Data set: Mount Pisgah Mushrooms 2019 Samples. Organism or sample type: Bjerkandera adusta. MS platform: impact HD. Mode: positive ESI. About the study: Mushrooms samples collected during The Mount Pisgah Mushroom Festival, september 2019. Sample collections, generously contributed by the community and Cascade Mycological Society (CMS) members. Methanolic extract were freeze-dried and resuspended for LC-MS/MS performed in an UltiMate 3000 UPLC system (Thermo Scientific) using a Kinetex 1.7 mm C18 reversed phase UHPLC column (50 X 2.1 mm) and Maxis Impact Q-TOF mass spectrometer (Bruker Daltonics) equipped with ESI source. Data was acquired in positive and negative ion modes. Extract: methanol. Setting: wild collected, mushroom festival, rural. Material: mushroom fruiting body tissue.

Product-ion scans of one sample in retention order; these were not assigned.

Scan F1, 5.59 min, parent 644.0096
(176.0488 97),(277.2029 169),(317.1956 97),(331.1833 82),(333.1924 136),(333.2307 999),(334.2314 212),(335.2112 547),(336.2072 84),(353.1563 89),(353.2213 287),(356.2256 85),(641.3384 92),(644.0151 190)

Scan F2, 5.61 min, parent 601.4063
(405.2589 8),(463.3392 10),(464.3588 16),(481.3619 211),(482.3650 95),(483.3717 10),(523.3726 9),(541.3851 386),(542.3892 154),(543.3924 22),(601.4070 999)

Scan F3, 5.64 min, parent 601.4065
(333.2320 15),(355.2115 14),(481.3623 207),(482.3636 96),(483.3668 19),(541.3859 491),(542.3857 167),(543.3951 47),(544.4007 12),(598.4884 28),(601.4065 999)

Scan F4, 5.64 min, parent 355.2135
(95.0574 54),(109.0746 37),(139.0524 41),(230.1194 39),(323.1830 121),(325.1966 101),(355.2143 999)

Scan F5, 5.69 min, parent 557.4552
(119.0600 82),(121.0786 77),(123.0916 77),(131.0612 93),(133.0775 123),(135.0943 87),(159.0959 103),(161.1128 88),(189.1447 101),(201.1477 85),(317.2352 84),(521.4382 164),(539.4429 94),(557.4551 999)

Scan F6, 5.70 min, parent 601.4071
(105.0419 19),(291.1762 18),(307.1765 21),(333.2378 21),(355.2077 19),(481.3599 313),(482.3661 79),(483.3633 42),(505.3569 19),(541.3846 507),(542.3881 200),(543.3862 28),(598.4899 29),(601.4075 999)

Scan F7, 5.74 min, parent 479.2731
(147.0943 20),(213.1485 26),(229.0686 49),(325.2055 150),(327.2167 17),(353.2010 164),(354.2056 38),(355.2151 31),(371.2122 449),(372.2135 147),(373.2193 18),(463.2875 19),(477.3156 22),(479.2733 999)

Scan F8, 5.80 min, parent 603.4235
(277.1990 36),(481.3579 145),(482.3596 42),(483.3759 87),(484.3794 27),(523.3782 20),(541.3852 320),(542.3866 120),(543.3987 150),(544.4036 69),(600.3947 48),(601.4067 999),(603.4218 429)

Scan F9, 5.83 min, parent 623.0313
(289.9314 50),(331.9430 81),(351.9504 62),(393.9653 140),(413.9709 109),(415.9666 130),(455.9813 125),(457.9767 41),(475.9891 139),(477.9860 329),(540.0037 812),(541.0062 70),(558.0153 283),(623.0311 999)

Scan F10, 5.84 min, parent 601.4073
(149.1123 65),(203.1612 66),(331.2061 66),(479.3457 299),(480.3510 81),(481.3621 284),(482.3654 98),(539.3708 540),(540.3756 160),(541.3862 483),(542.3924 137),(543.3920 91),(599.3910 841),(601.4051 999)

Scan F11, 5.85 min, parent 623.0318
(203.1617 81),(289.9321 66),(331.9446 132),(351.9522 86),(393.9635 183),(413.9706 152),(415.9664 106),(455.9826 199),(475.9890 223),(477.9845 317),(540.0032 876),(541.0051 85),(558.0150 258),(623.0320 999)

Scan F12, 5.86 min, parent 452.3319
(95.0575 63),(158.0952 174),(170.1757 85),(250.2023 129),(254.1965 99),(322.2262 108),(326.2202 132),(339.1873 59),(374.2946 112),(382.2566 81),(392.3091 581),(393.3142 152),(450.3242 67),(452.3310 999)
